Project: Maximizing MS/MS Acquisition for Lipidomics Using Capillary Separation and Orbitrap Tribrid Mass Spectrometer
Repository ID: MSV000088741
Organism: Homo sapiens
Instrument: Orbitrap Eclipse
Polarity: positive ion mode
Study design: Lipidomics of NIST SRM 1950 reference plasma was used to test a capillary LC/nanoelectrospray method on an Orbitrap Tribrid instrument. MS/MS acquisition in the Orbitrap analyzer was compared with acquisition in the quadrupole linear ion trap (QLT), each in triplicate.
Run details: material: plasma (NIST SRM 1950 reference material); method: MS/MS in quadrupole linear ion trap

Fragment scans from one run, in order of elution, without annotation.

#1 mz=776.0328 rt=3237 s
peaks <- data.frame(mz = c(102.1270, 358.7701, 427.7950, 428.8061, 443.6870, 468.8181, 470.9590, 485.7850, 512.1080, 512.8890, 516.7700, 529.0050, 544.8550, 566.9061, 580.9370, 593.9510, 608.0260, 717.9890),
  h = c(2791, 1964, 2382, 5264, 3416, 2388, 7891, 3589, 2717, 9902, 6743, 3594, 7451, 2421, 6167, 5029, 5518, 10000))

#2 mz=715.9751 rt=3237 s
peaks <- data.frame(mz = c(356.6670, 384.7440, 398.8240, 399.7961, 426.8270, 441.7640, 468.8890, 483.7130, 484.0180, 510.9011, 514.8480, 521.9130, 542.9440, 563.8981, 564.8391, 578.9200, 591.8801, 605.9910),
  h = c(2379, 7959, 1388, 2598, 8228, 3010, 6919, 2063, 1504, 10000, 4370, 1610, 3130, 1842, 2196, 6240, 1738, 4556))

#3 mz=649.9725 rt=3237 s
peaks <- data.frame(mz = c(102.0310, 356.7430, 357.8650, 373.6821, 381.8360, 423.6950, 424.1120, 441.9501, 456.5591, 465.7721, 481.0661, 497.9240, 507.8940, 508.3241, 523.0230, 549.9100, 590.1290, 632.3990),
  h = c(2162, 3147, 2056, 4932, 6001, 3176, 2600, 2942, 3118, 7798, 3044, 3245, 8379, 2295, 3601, 10000, 2286, 2961))

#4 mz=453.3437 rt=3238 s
peaks <- data.frame(mz = c(70.9540, 100.0400, 102.0801, 103.1320, 123.0300, 133.0890, 133.8220, 209.0560, 210.0060, 226.1210, 263.0911, 336.2050, 372.8281, 383.2370, 384.8800, 411.2681, 417.3950, 435.3920),
  h = c(475, 786, 3108, 367, 382, 689, 388, 1359, 1750, 721, 452, 1353, 406, 392, 463, 826, 419, 10000))

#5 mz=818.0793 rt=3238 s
peaks <- data.frame(mz = c(184.0851, 355.2381, 357.0050, 358.9590, 426.7521, 428.6850, 468.7191, 495.8891, 525.7610, 526.7180, 552.7921, 553.1771, 557.8670, 584.8450, 585.1790, 722.3770, 724.8540, 758.2070),
  h = c(6641, 2983, 2844, 3210, 3706, 2185, 2749, 3772, 4133, 2515, 10000, 5317, 2969, 3506, 2134, 2524, 1832, 2456))

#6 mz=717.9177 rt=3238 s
peaks <- data.frame(mz = c(88.1080, 184.1010, 356.6801, 357.8021, 400.9190, 428.9390, 429.5230, 497.0590, 499.7501, 512.8661, 524.8571, 526.0440, 526.4670, 545.9330, 553.0360, 566.6990, 608.8830, 658.8110),
  h = c(3108, 10000, 4822, 2856, 4038, 4346, 2988, 3127, 4712, 3079, 4780, 3052, 2854, 2783, 2905, 3667, 4546, 3379))

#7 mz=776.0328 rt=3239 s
peaks <- data.frame(mz = c(102.0681, 429.6680, 439.7180, 471.8400, 508.2180, 513.1170, 513.8540, 514.1800, 516.8970, 517.6790, 523.0131, 529.3290, 545.7980, 549.9001, 550.3940, 581.8820, 594.7950, 718.9680),
  h = c(10000, 1875, 2069, 1914, 2639, 2036, 3030, 2817, 2250, 2162, 2158, 2214, 3210, 4868, 2057, 8242, 1942, 2896))

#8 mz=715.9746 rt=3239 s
peaks <- data.frame(mz = c(357.7090, 384.7020, 385.7350, 399.9600, 400.6931, 425.7150, 426.7090, 427.7770, 441.7200, 469.7690, 484.8100, 511.9090, 515.9800, 543.9490, 565.8080, 580.0270, 592.8400, 607.0450),
  h = c(2396, 3218, 3313, 2260, 2301, 2130, 2397, 5991, 2358, 4031, 4470, 10000, 3096, 3176, 2593, 5137, 2288, 4275))

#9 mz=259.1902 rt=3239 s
peaks <- data.frame(mz = c(69.0580, 82.9260, 95.0470, 99.0250, 101.1241, 105.0200, 111.0970, 121.0570, 123.0311, 129.1050, 147.0231, 149.1551, 156.8991, 161.0251, 175.0730, 203.1840, 213.2001, 241.0760),
  h = c(2229, 1796, 2022, 5277, 7779, 2964, 3979, 3046, 10000, 2515, 3946, 1945, 2173, 2153, 4797, 2733, 1982, 4454))

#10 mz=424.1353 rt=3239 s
peaks <- data.frame(mz = c(57.0000, 85.0150, 89.0890, 99.0630, 101.0330, 183.1321, 239.1580, 277.1981, 293.0880, 316.0370, 352.0250, 353.2021, 353.9580, 355.7980, 357.8320, 381.9300, 406.0500, 407.4790),
  h = c(1088, 448, 1118, 10000, 660, 425, 960, 510, 420, 389, 672, 1199, 1882, 417, 534, 2769, 730, 718))

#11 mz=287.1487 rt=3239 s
peaks <- data.frame(mz = c(56.9061, 62.9770, 64.9730, 69.0670, 81.0390, 95.0170, 97.0350, 99.0300, 117.0940, 123.0030, 124.9370, 135.0471, 142.9050, 160.9170, 186.9621, 213.1520, 226.9850, 269.0900),
  h = c(2306, 1395, 1625, 6421, 1265, 3069, 2832, 10000, 2581, 2482, 2764, 1792, 1222, 1846, 1714, 1473, 1504, 2266))

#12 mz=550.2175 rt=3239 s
peaks <- data.frame(mz = c(221.0910, 223.1001, 224.9530, 239.0861, 240.0270, 241.0020, 300.0370, 356.7210, 384.0140, 384.7501, 426.7791, 468.8110, 510.8890),
  h = c(444, 381, 311, 441, 536, 477, 420, 3777, 304, 10000, 5806, 3369, 1493))

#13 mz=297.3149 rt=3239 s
peaks <- data.frame(mz = c(54.9571, 57.0201, 69.0241, 73.0061, 80.9331, 83.0400, 85.0421, 91.0461, 92.9910, 97.0310, 133.1551, 225.0370, 225.9870, 227.0211, 229.0220, 279.0750, 281.0520, 282.9520),
  h = c(1991, 2062, 1116, 1865, 1126, 665, 538, 1675, 643, 761, 518, 2502, 1705, 10000, 1687, 637, 680, 1012))

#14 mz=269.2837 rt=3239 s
peaks <- data.frame(mz = c(54.9190, 56.9740, 70.9490, 81.0040, 83.0040, 85.0960, 97.0780, 99.0130, 111.1051, 195.0270, 251.0800),
  h = c(3484, 1015, 505, 663, 643, 467, 337, 10000, 405, 627, 378))

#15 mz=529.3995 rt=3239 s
peaks <- data.frame(mz = c(102.0971, 103.1210, 104.0480, 184.0930, 410.8951, 511.3900),
  h = c(10000, 2678, 2094, 3127, 306, 531))

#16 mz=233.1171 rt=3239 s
peaks <- data.frame(mz = c(55.0050, 56.9801, 58.9390, 69.0550, 105.0320, 107.1230, 109.1040, 119.1370, 121.0741, 135.0461, 149.0881, 158.8530, 163.0761, 173.1231, 174.9991, 177.1130, 191.1750, 215.0240),
  h = c(2449, 10000, 6237, 3597, 2699, 5371, 2610, 2583, 2744, 3383, 2372, 2905, 4494, 2905, 2942, 8705, 3520, 7013))

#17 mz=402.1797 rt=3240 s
peaks <- data.frame(mz = c(73.0321, 91.0490, 99.0840, 100.1090, 148.9980, 167.0250, 171.0901, 220.9870, 222.0730, 225.0970, 225.9940, 239.1120, 240.0860, 295.0291, 296.0781, 299.1290, 299.9830, 314.1971),
  h = c(2498, 1471, 5410, 1351, 2937, 1869, 2600, 5078, 6265, 7998, 10000, 5972, 7520, 2996, 9233, 2443, 4058, 2512))

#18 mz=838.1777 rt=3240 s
peaks <- data.frame(mz = c(102.1080, 122.9910, 184.1221, 362.8881, 383.6710, 399.7040, 426.9911, 469.0040, 484.1320, 509.8580, 510.8791, 513.7421, 523.9460, 552.9340, 557.9091, 584.9770, 594.5370, 779.5850),
  h = c(10000, 519, 3303, 518, 650, 934, 696, 1072, 565, 1045, 840, 637, 632, 2190, 851, 2739, 630, 910))

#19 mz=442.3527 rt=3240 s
peaks <- data.frame(mz = c(58.9650, 60.0120, 74.0631, 88.0970, 97.0371, 99.0320, 100.0461, 101.0791, 102.0450, 117.0351, 175.2160, 184.7980, 353.1770, 356.9930, 372.9350, 382.1171, 400.2770, 424.3500),
  h = c(2634, 1870, 517, 10000, 458, 3252, 1448, 494, 3689, 1238, 1114, 475, 1105, 1010, 465, 476, 792, 594))

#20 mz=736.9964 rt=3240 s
peaks <- data.frame(mz = c(74.0561, 88.1080, 384.8980, 400.8670, 426.7841, 441.6790, 442.0280, 468.8190, 483.8701, 510.7380, 511.2250, 525.7950, 526.1080, 553.1130, 584.9420, 619.7661, 620.6870, 659.0150),
  h = c(833, 1499, 1306, 717, 915, 1855, 1147, 3135, 779, 3157, 1075, 2737, 2084, 10000, 1781, 937, 738, 1689))

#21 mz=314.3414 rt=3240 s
peaks <- data.frame(mz = c(54.9501, 57.0630, 79.0300, 81.0731, 88.0821, 91.0400, 92.0650, 97.0550, 99.0170, 149.0070, 149.9940, 152.9971, 225.0850, 226.1470),
  h = c(7969, 1008, 428, 4058, 314, 10000, 6196, 325, 822, 4587, 3704, 472, 9868, 613))

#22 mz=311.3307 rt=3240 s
peaks <- data.frame(mz = c(57.0411, 73.0321, 91.0551, 111.0240, 221.0800, 225.0141, 226.8600, 239.0540),
  h = c(465, 1735, 1606, 374, 7192, 3223, 385, 10000))

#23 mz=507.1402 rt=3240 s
peaks <- data.frame(mz = c(83.9810, 88.1040, 102.0721, 122.9861, 123.9740, 353.2020, 353.7080, 354.1070, 367.6941, 381.8051, 395.7881, 399.8281, 420.1370, 424.0011, 465.6841, 466.1100, 479.8090, 491.2050),
  h = c(775, 2783, 1642, 5586, 1510, 859, 3513, 1582, 864, 10000, 1427, 870, 854, 1231, 1295, 783, 914, 854))

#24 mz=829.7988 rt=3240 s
peaks <- data.frame(mz = c(84.9231, 86.0120, 109.0800, 111.0670, 184.0540, 184.9530, 225.1680, 479.2861, 523.5700, 566.4481, 570.5551, 571.0820, 573.4990, 646.5001, 669.4911, 805.6430, 811.9510, 829.8030),
  h = c(427, 846, 360, 693, 4905, 870, 794, 456, 3093, 499, 10000, 379, 647, 448, 357, 435, 696, 1699))

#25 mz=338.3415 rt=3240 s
peaks <- data.frame(mz = c(57.0311, 68.9371, 97.0970, 99.9750, 102.1350, 149.1601, 154.9271, 163.1180, 164.9970, 182.0740, 189.1940, 210.1801, 213.2011, 221.0961, 227.1421, 249.0950, 267.2511, 276.8820),
  h = c(10000, 1710, 3188, 4031, 3271, 3159, 1760, 1821, 2668, 3420, 2166, 5942, 4121, 2225, 5376, 4956, 2355, 2485))

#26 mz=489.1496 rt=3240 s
peaks <- data.frame(mz = c(72.9351, 91.0450, 95.1141, 100.8861, 101.9651, 105.0591, 119.1581, 123.0421, 149.1000, 327.1841, 328.2701, 376.9850, 400.8900, 411.0590, 418.8120, 433.1220, 447.0700, 471.2170),
  h = c(1686, 2186, 1742, 1354, 2017, 10000, 1158, 5401, 1764, 1836, 1320, 2605, 5062, 2655, 7234, 1298, 1522, 2099))

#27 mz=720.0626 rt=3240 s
peaks <- data.frame(mz = c(86.0301, 88.0970, 402.8880, 425.7320, 427.9570, 456.0280, 470.9871, 482.0070, 485.7820, 486.7451, 498.0670, 512.7941, 514.8871, 525.5701, 525.8860, 553.7681, 610.0370, 700.5601),
  h = c(701, 10000, 859, 775, 1470, 1108, 749, 890, 963, 2273, 1063, 1439, 1418, 894, 2722, 897, 1057, 831))

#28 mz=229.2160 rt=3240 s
peaks <- data.frame(mz = c(54.9960, 56.9580, 66.9560, 69.0521, 70.9650, 83.0371, 88.1040, 95.0390, 97.1030, 100.0620, 101.0200, 104.9890, 108.0800, 111.0470, 114.0581, 115.0830, 123.1590, 150.9490),
  h = c(1853, 638, 566, 2600, 653, 1210, 1241, 1114, 504, 10000, 690, 685, 757, 643, 1947, 1442, 613, 1167))

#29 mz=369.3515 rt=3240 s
peaks <- data.frame(mz = c(55.0210, 56.9940, 71.0721, 73.0191, 83.0780, 91.0210, 101.0841, 111.0471, 129.0161, 147.0361, 149.0051, 167.0360, 269.0100, 284.9831, 299.1140, 301.0421, 355.0730, 357.7580),
  h = c(587, 1671, 2314, 3862, 455, 3303, 4436, 7876, 10000, 4395, 999, 844, 799, 5752, 758, 1272, 1882, 3152))

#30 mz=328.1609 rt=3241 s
peaks <- data.frame(mz = c(56.9650, 88.0470, 99.0850, 102.0370, 221.1360, 225.0090, 227.0520, 233.0751, 234.0250, 238.9690),
  h = c(538, 399, 1445, 413, 7207, 3250, 817, 348, 328, 10000))

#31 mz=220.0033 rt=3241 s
peaks <- data.frame(mz = c(76.9881, 95.0451, 95.9620, 104.9940, 106.1030, 114.9470, 122.1281, 140.9581, 141.9040, 159.1581, 159.8170, 164.0160, 174.1181, 177.8530, 190.0100, 192.1451, 201.8691, 205.2150),
  h = c(2201, 10000, 9020, 2665, 2784, 883, 1046, 2937, 4446, 1113, 1313, 1323, 870, 4946, 929, 1252, 1049, 2942))

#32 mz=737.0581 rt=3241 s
peaks <- data.frame(mz = c(74.0120, 356.8340, 384.7760, 385.2260, 398.7190, 424.8741, 426.9560, 440.8490, 441.8021, 468.8790, 483.7140, 510.8360, 525.8290, 552.9720, 584.9530, 616.9371, 619.9450, 658.9670),
  h = c(1718, 840, 3193, 1088, 715, 702, 1633, 761, 1260, 5776, 1686, 6519, 2722, 10000, 2971, 1022, 1117, 2360))

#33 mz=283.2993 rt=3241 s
peaks <- data.frame(mz = c(54.9421, 88.0551, 142.0491),
  h = c(1035, 3518, 10000))

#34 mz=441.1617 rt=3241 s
peaks <- data.frame(mz = c(99.0050, 102.1111, 352.0300, 354.9030, 356.8060, 370.3320, 370.7141, 371.1140, 385.1520, 399.0550),
  h = c(10000, 866, 3262, 355, 3083, 789, 469, 507, 309, 343))

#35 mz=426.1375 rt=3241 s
peaks <- data.frame(mz = c(57.0270, 58.9290, 71.0580, 71.9630, 84.9870, 88.0550, 101.0740, 109.0700, 184.1431, 228.9810, 270.9860, 271.3260, 348.8670, 349.2271, 356.3160, 384.0110, 397.7280, 409.1150),
  h = c(1088, 1058, 1088, 984, 797, 2321, 4749, 1240, 1057, 10000, 5630, 1327, 1361, 903, 2094, 4075, 1451, 1283))

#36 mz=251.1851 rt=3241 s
peaks <- data.frame(mz = c(56.9690, 58.9780, 59.9341, 88.0090, 101.0631, 102.1401, 123.0640, 135.0801, 149.9661, 152.9380, 162.9560, 192.1410, 196.0340, 206.1790, 220.0931, 224.0360, 234.0710, 235.2110),
  h = c(4897, 8979, 2908, 1122, 4055, 10000, 1290, 1085, 1168, 1033, 1428, 2148, 3000, 1512, 1086, 1244, 2864, 6260))

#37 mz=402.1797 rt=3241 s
peaks <- data.frame(mz = c(56.9580, 71.0110, 148.9370, 150.9720, 222.1231, 223.0731, 224.8500, 225.8721, 226.2511, 227.0200, 228.2001, 240.0421, 241.1540, 242.0480, 297.0500, 298.0270, 300.0280, 302.1120),
  h = c(3584, 10000, 7114, 4053, 5752, 4387, 4207, 6406, 3171, 6963, 5952, 7422, 5737, 6265, 6587, 6489, 3030, 3274))

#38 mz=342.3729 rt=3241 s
peaks <- data.frame(mz = c(57.0301, 69.0540, 74.0891, 82.0440, 83.0421, 85.0180, 88.0240, 91.0631, 96.9310, 99.0631, 102.0380, 110.0900, 120.0910, 125.1210, 137.0150, 209.1340, 240.0840, 282.2300),
  h = c(10000, 1356, 1993, 1420, 2053, 4587, 3380, 3494, 1211, 6476, 5280, 1995, 1201, 1568, 1203, 1503, 1638, 1638))

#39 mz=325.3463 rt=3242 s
peaks <- data.frame(mz = c(55.0790, 56.9460, 59.0300, 68.9890, 70.9700, 83.0840, 85.0430, 94.9940, 97.1300, 137.0980, 148.9830, 157.0480, 167.1580, 183.2271, 189.1391, 264.9081, 283.1640, 307.2390),
  h = c(1623, 10000, 1978, 7314, 6511, 6140, 4571, 2792, 4210, 1727, 3112, 1603, 1729, 1786, 1690, 1955, 1815, 1959))

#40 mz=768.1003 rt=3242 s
peaks <- data.frame(mz = c(74.0450, 116.1071, 135.8620, 184.0570, 203.1540, 400.6871, 468.9720, 484.0110, 511.1460, 525.9410, 541.2250, 552.9130, 584.6820, 592.5960, 627.4240, 652.8110, 668.3680, 753.4930),
  h = c(3320, 1204, 1194, 10000, 2837, 1560, 1818, 1469, 1182, 3467, 1379, 7764, 3926, 1278, 1412, 1879, 1399, 1285))

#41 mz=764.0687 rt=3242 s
peaks <- data.frame(mz = c(102.1370, 102.9860, 140.9110, 184.0980, 292.9820, 364.2790, 400.9110, 466.7130, 495.7480, 509.0800, 551.0170, 560.9860, 582.9210, 583.2710, 622.9930, 625.3370, 737.7190, 747.7990),
  h = c(10000, 609, 396, 1541, 432, 427, 460, 592, 574, 539, 1539, 599, 403, 422, 655, 784, 425, 454))

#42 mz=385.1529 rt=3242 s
peaks <- data.frame(mz = c(72.9500, 91.0330, 149.0470, 151.0190, 167.0371, 221.1220, 221.9530, 223.1080, 225.0480, 226.0460, 227.0300, 238.9160, 239.9030, 241.1570, 297.0790, 299.0451, 301.0030, 359.1030),
  h = c(1724, 1929, 2008, 1415, 2181, 2927, 1163, 3643, 6885, 1691, 10000, 1527, 1177, 3955, 2262, 1479, 4121, 1097))

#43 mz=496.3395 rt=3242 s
peaks <- data.frame(mz = c(86.1061, 88.9530, 102.0760, 104.1161, 184.0211, 283.1161, 313.3461, 383.1870, 384.0260, 440.1840, 478.4720),
  h = c(840, 554, 735, 6816, 10000, 495, 618, 473, 1345, 1340, 1669))

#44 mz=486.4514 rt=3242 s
peaks <- data.frame(mz = c(58.9800, 59.9600, 88.0770, 102.0360, 149.1210, 261.1271, 351.3531, 358.3960, 358.8490, 375.0200, 402.4160, 402.7501),
  h = c(2046, 10000, 3933, 3606, 398, 375, 304, 554, 1087, 499, 451, 785))

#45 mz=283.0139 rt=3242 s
peaks <- data.frame(mz = c(54.9240, 88.0240, 142.0280),
  h = c(1019, 3647, 10000))

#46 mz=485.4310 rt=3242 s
peaks <- data.frame(mz = c(58.9321, 101.0250, 102.0981, 103.0110, 201.8900, 233.0490, 285.2370, 287.1370, 338.2921, 357.1740, 357.6530, 358.0691, 373.1431, 373.6700, 374.0840, 401.6511, 402.0991, 415.9881),
  h = c(10000, 473, 5176, 421, 462, 524, 1279, 660, 506, 916, 1204, 456, 661, 1366, 540, 730, 677, 486))

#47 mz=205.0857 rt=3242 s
peaks <- data.frame(mz = c(54.9051, 56.9250, 82.9920, 88.0520, 95.9951, 98.9810, 115.0260, 121.0550, 132.9410, 145.9680, 149.0681, 149.9321, 159.9781, 162.0940, 163.0790, 164.8750, 178.1680, 188.0921),
  h = c(4087, 2157, 2607, 5786, 4614, 2306, 3508, 5454, 9385, 2489, 10000, 8340, 4392, 2090, 2139, 2668, 2974, 6143))

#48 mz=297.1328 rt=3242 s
peaks <- data.frame(mz = c(54.8951, 56.9381, 69.0070, 73.0110, 74.9101, 81.0340, 83.0520, 85.0690, 90.9580, 93.0400, 97.0970, 111.0671, 224.9921, 226.1080, 226.9660, 228.9850, 281.0260, 283.0110),
  h = c(1558, 2352, 925, 2754, 877, 991, 924, 462, 2382, 626, 621, 534, 3552, 1918, 10000, 1272, 1095, 1086))

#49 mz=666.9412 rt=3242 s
peaks <- data.frame(mz = c(95.0421, 135.0890, 146.9840, 161.1440, 175.0150, 369.3490, 416.3990, 417.0730, 431.8130, 458.9450, 473.6941, 500.8560, 515.7991, 529.8080, 542.9041, 543.3680, 624.6461, 624.9800),
  h = c(733, 1033, 880, 859, 594, 10000, 797, 630, 970, 1171, 1155, 1652, 2274, 792, 2747, 579, 924, 1033))

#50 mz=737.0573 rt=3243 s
peaks <- data.frame(mz = c(73.9520, 184.0070, 356.9311, 385.6910, 427.8720, 442.9180, 470.0750, 485.0031, 510.9380, 511.8851, 526.8281, 527.3670, 553.2000, 553.9460, 585.9111, 620.6990, 622.7350, 659.7560),
  h = c(2108, 1646, 1647, 2625, 4341, 2688, 2341, 4236, 2351, 4246, 2520, 1469, 2559, 10000, 5942, 1776, 1797, 3354))

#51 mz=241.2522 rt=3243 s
peaks <- data.frame(mz = c(55.0580, 56.9880, 69.0260, 71.0800, 73.0561, 81.0690, 83.0890, 85.0981, 95.0041, 102.1150, 104.9460, 109.0891, 113.9700, 122.8970, 157.0320, 181.0280, 185.0520, 223.0211),
  h = c(7568, 5921, 10000, 2501, 2259, 2853, 7184, 5339, 3187, 6937, 5879, 2966, 3092, 2517, 2611, 2396, 5282, 9926))

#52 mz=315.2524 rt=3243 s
peaks <- data.frame(mz = c(54.9390, 56.9190, 69.0431, 81.1150, 83.0001, 92.0030, 98.0740, 102.0520, 139.0260, 140.0670, 149.0611, 149.9070, 151.0490, 175.9791, 204.1360, 216.1380, 227.0241, 260.0381),
  h = c(3059, 10000, 2104, 4163, 2598, 2112, 2534, 6265, 4702, 3760, 4668, 3445, 2534, 2124, 3381, 6084, 4534, 2399))

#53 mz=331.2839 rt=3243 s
peaks <- data.frame(mz = c(56.9781, 70.9980, 85.0500, 90.9610, 92.0911, 97.0600, 98.9750, 102.0770, 107.9510, 109.0531, 121.1200, 123.1570, 135.1420, 148.9510, 150.1381, 224.0281, 241.9680, 271.0870),
  h = c(3442, 1681, 1626, 1144, 1320, 905, 10000, 768, 624, 1122, 1132, 796, 741, 1329, 695, 751, 734, 1237))

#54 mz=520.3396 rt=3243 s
peaks <- data.frame(mz = c(102.0790, 183.9850, 220.9710, 239.0260, 299.0590, 493.7001, 502.3710),
  h = c(10000, 2612, 311, 390, 333, 338, 492))

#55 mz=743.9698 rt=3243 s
peaks <- data.frame(mz = c(356.6660, 384.7560, 399.8011, 400.9260, 412.7021, 427.8260, 455.0221, 468.9590, 469.8370, 484.7420, 496.7740, 510.8500, 511.6081, 511.9510, 525.8910, 538.9140, 578.8110, 620.9100),
  h = c(1569, 2467, 1511, 1223, 4106, 2966, 2186, 1438, 2507, 1188, 6152, 1272, 4236, 6333, 2725, 8696, 2896, 10000))

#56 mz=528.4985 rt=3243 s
peaks <- data.frame(mz = c(102.1411, 103.1210, 104.0880, 184.0480, 511.3640),
  h = c(10000, 3074, 888, 2203, 482))

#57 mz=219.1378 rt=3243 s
peaks <- data.frame(mz = c(54.9941, 72.9871, 84.0680, 90.1080, 98.9001, 100.0920, 101.0780, 110.9951, 111.9850, 112.9670, 127.9920, 129.1271, 130.1601, 155.0230, 155.9740, 172.9640, 174.0350, 200.1801),
  h = c(1279, 404, 844, 318, 331, 10000, 839, 2808, 2256, 343, 319, 668, 773, 1323, 2976, 735, 2194, 362))

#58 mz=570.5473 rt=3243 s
peaks <- data.frame(mz = c(58.9171, 66.9210, 69.0001, 71.0310, 80.9081, 83.1150, 89.1240, 95.0420, 97.0611, 102.1230, 109.0741, 111.1250, 123.0130, 225.2380, 254.1900, 272.1830, 371.0940, 422.9411),
  h = c(1819, 2641, 2299, 6975, 2797, 3068, 2547, 10000, 2524, 1817, 4454, 2316, 1894, 4801, 2144, 5301, 2421, 1743))

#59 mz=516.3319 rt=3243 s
peaks <- data.frame(mz = c(85.0380, 88.1240, 89.0851, 102.1380, 119.0800, 355.2931),
  h = c(779, 3967, 1317, 10000, 887, 1565))

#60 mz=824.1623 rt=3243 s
peaks <- data.frame(mz = c(184.0321, 202.0640, 426.7810, 435.9020, 441.8150, 468.9170, 484.0750, 484.9671, 494.1211, 510.5800, 524.9110, 525.8921, 552.7350, 553.1200, 557.6730, 584.6390, 585.0020, 678.1490),
  h = c(2710, 3049, 2252, 1971, 2949, 2913, 3210, 3533, 2834, 7925, 2302, 7417, 8433, 6172, 4893, 3323, 10000, 1995))

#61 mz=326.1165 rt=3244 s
peaks <- data.frame(mz = c(56.9880, 58.9221, 85.0831, 88.9610, 92.9720, 95.0840, 102.1261, 117.1060, 120.9960, 165.1291, 183.0990, 241.9350, 265.9750, 284.0431, 309.0850),
  h = c(1343, 3616, 693, 391, 361, 776, 403, 1221, 1178, 893, 511, 10000, 353, 607, 381))

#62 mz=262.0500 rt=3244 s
peaks <- data.frame(mz = c(70.9250, 85.9210, 93.9870, 98.9930, 105.0141, 109.0700, 132.8621, 140.8801, 158.9250, 159.9360, 164.1330, 173.9900, 177.9500, 189.9730, 216.1721, 217.0130, 218.0411, 220.2701),
  h = c(1011, 714, 552, 2184, 524, 663, 1019, 616, 2189, 3044, 834, 766, 10000, 1974, 653, 575, 1133, 622))

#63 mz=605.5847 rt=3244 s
peaks <- data.frame(mz = c(69.0310, 81.0321, 83.0220, 95.0240, 97.0580, 109.0550, 135.0841, 265.1711, 266.0930, 299.2860, 346.3091, 346.6700, 425.6540, 430.4990, 439.9401, 458.1320, 570.6050, 571.4330),
  h = c(784, 2199, 1752, 3368, 848, 1832, 1170, 1280, 884, 10000, 9428, 1286, 776, 891, 1081, 1019, 7434, 776))

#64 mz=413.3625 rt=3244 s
peaks <- data.frame(mz = c(57.0440, 58.9900, 70.9960, 73.9220, 85.0981, 88.0940, 111.0521, 129.0680, 147.1060, 176.9741, 188.9860, 219.2330, 277.1530, 295.2670, 355.9360, 357.8410, 358.1931, 386.0940),
  h = c(8085, 7626, 7443, 4316, 9826, 3276, 10000, 6088, 2984, 3418, 3953, 3450, 3209, 2720, 4378, 6359, 4706, 6405))

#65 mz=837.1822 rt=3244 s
peaks <- data.frame(mz = c(102.0911, 184.0610, 203.1491, 356.0650, 359.0250, 383.2090, 399.4231, 466.8900, 468.6851, 470.0410, 496.7661, 509.9490, 551.9750, 583.9080, 584.2791, 598.9760, 614.7941, 771.0620),
  h = c(10000, 4988, 1224, 1385, 1277, 891, 997, 1776, 869, 949, 871, 1570, 3672, 3865, 1070, 1262, 1067, 966))

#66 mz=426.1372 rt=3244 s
peaks <- data.frame(mz = c(56.9631, 71.0431, 121.0820, 139.0901, 185.0921, 203.1360, 356.7810),
  h = c(832, 1276, 963, 2673, 2773, 10000, 1141))

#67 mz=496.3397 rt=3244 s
peaks <- data.frame(mz = c(56.9380, 58.0240, 71.0530, 83.0850, 97.1311, 104.0460, 105.0340, 108.9741, 123.0960, 177.1090, 184.0220, 184.9390, 193.1360, 283.3330, 419.1560, 441.3541, 479.0701, 479.4930),
  h = c(538, 732, 1271, 814, 652, 7588, 724, 669, 1581, 831, 10000, 2593, 486, 632, 673, 1406, 1054, 1021))

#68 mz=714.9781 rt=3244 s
peaks <- data.frame(mz = c(121.0181, 355.7860, 383.6690, 398.7590, 425.7310, 426.0710, 440.7210, 467.7340, 492.7920, 509.9760, 514.0130, 514.7990, 522.8460, 541.7751, 548.6501, 577.8231, 605.1400, 697.1321),
  h = c(3687, 3718, 2690, 2046, 2136, 2252, 3242, 2705, 1660, 10000, 2786, 1636, 1702, 2194, 2515, 3154, 1765, 3037))

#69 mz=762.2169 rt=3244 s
peaks <- data.frame(mz = c(86.0171, 88.0990, 184.0130, 185.0670, 185.8560, 186.2321, 226.8730, 578.6440, 620.8701),
  h = c(305, 1719, 10000, 3228, 842, 587, 334, 323, 450))

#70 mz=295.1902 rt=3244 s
peaks <- data.frame(mz = c(56.9911, 73.0291, 91.0171, 225.0760, 227.0101),
  h = c(426, 1970, 2168, 10000, 1484))

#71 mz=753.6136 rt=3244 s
peaks <- data.frame(mz = c(86.0650, 184.1171, 185.0700, 186.0990, 570.5410),
  h = c(806, 10000, 2812, 1411, 359))

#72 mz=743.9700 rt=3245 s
peaks <- data.frame(mz = c(183.9460, 384.6690, 412.7960, 416.0161, 427.7880, 497.9450, 512.8531, 539.0051, 539.4691, 539.8411, 540.2350, 555.9330, 607.2960, 621.5490, 621.8920, 622.3090, 635.0580, 696.8070),
  h = c(3840, 2043, 1566, 1510, 1390, 2556, 10000, 1987, 1976, 4883, 1943, 1219, 1360, 2800, 2427, 3362, 1184, 1736))

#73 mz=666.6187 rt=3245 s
peaks <- data.frame(mz = c(85.1031, 88.1030, 122.9921, 135.1250, 161.1330, 245.0960, 273.2930, 284.7371, 369.3040, 370.3791, 371.3590, 371.6980, 401.4101, 427.4700, 476.2050, 570.6710, 599.5710, 650.7070),
  h = c(497, 1395, 823, 1709, 1060, 460, 636, 746, 10000, 2786, 1327, 1105, 458, 820, 559, 649, 466, 795))

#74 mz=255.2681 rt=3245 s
peaks <- data.frame(mz = c(55.0130, 56.9410, 69.0680, 71.0820, 80.9481, 83.0451, 85.0970, 95.0580, 96.9680, 98.9630, 109.1450, 111.1300, 114.0581, 142.0000, 149.0860, 157.0780, 194.9980, 199.0681),
  h = c(3916, 10000, 7515, 4070, 2115, 5571, 2451, 2168, 3171, 1881, 2551, 3130, 2712, 3037, 2086, 1913, 1912, 2036))
